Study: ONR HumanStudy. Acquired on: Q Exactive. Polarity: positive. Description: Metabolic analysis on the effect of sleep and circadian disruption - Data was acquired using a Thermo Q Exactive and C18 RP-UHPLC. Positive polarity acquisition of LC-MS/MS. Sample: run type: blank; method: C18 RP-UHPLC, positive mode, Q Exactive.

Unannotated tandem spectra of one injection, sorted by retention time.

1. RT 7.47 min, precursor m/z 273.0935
strong (>30%): 273.0938
medium (5-30%): 150.1024
weak (<5%): 267.2879 233.0790 232.0722 203.1451 201.1658 200.9666 151.1070 144.1234 135.0823 131.9008 129.9238 121.0667 118.9730 90.9770 80.9488 70.0710 62.9825 56.0687 51.9567

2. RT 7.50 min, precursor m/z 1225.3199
strong (>30%): 91.0573
medium (5-30%): 362.0325 361.0257 360.0297 359.0276 358.0752 357.0670 356.0701 355.0698 301.0638 300.0612 299.0603 287.0071 286.0147 285.0080 239.0982 225.0458 169.0544 167.0554 149.0464 93.0542 73.0470

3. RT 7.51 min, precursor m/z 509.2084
strong (>30%): 373.2327 327.2263 90.9766
medium (5-30%): 374.2416 328.2349 158.9656 89.0603
weak (<5%): 414.9886 348.0204 319.1479 283.1746 226.9218 193.9628 164.8864

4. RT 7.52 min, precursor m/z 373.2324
strong (>30%): 327.2260 90.9765
medium (5-30%): 373.2361 328.2288 327.1910 62.9825
weak (<5%): 170.9657 158.9658

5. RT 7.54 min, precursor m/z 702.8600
strong (>30%): 226.9513 158.9639 90.9765
medium (5-30%): 362.9316 294.9373
weak (<5%): 395.7130 355.0743 342.7098 227.9572 59.0499

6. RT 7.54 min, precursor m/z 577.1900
strong (>30%): 373.2317 327.2260 90.9765
medium (5-30%): 374.2433 368.3792 328.2330 226.9536 158.9660 142.0467 80.9489
weak (<5%): 53.9418

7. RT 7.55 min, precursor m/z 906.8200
strong (>30%): 226.9514 158.9662 90.9766
medium (5-30%): 656.5632 362.9304 294.9418 139.9995 139.9723 100.9694

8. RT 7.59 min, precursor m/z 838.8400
strong (>30%): 226.9512 158.9639 90.9765
medium (5-30%): 796.1696 664.9261 373.2351 362.9266 294.9424 287.9847 73.0288
weak (<5%): 435.0357 132.0911

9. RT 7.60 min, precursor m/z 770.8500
strong (>30%): 226.9511 158.9639 90.9765
medium (5-30%): 362.9311 294.9431
weak (<5%): 598.1410 514.4164 355.7494 328.9024 288.8177 208.7759 135.9189

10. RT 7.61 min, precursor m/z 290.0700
strong (>30%): 269.0567 267.0588
medium (5-30%): 268.0625 265.0468 222.0032 163.0194 150.9971 125.9983 121.1030 90.9769
weak (<5%): 121.9126 119.9242 65.0513

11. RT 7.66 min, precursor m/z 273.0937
strong (>30%): 273.0937
medium (5-30%): 80.9479
weak (<5%): 233.0781 230.1415 216.0219 201.9168 193.0050 151.1105 150.1045 124.0884 118.9729 115.0878 107.9678 90.9770 86.0972 69.0455 62.9826 57.0705

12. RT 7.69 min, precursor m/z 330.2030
strong (>30%): 284.8831 266.8727 244.8884 226.8780 207.1240 165.1134 124.0869
medium (5-30%): 283.8843 265.8738 264.8722 254.8877 236.8772 227.8951 226.8946 209.8838 208.8832 208.1272 204.8728 182.8885 166.0974 148.0870 57.9352

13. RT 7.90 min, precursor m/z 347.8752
strong (>30%): 325.8740 302.8596 288.8432 283.8746 255.8800 244.8524 226.8970
medium (5-30%): 290.8405 285.8754 278.9012 270.8314 263.8557 262.8616 258.8681 257.8800 253.8835 252.8738 246.8519 236.8802 226.8421 208.8851 84.9605

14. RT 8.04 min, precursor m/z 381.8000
strong (>30%): 359.8524 341.8421 301.8463 251.8506 90.9774
medium (5-30%): 381.8054 336.9002 336.8085 328.8292 319.8628 318.7961 313.8503 303.8670 285.8549 285.8204 275.8696 269.8583 122.8429 84.9602
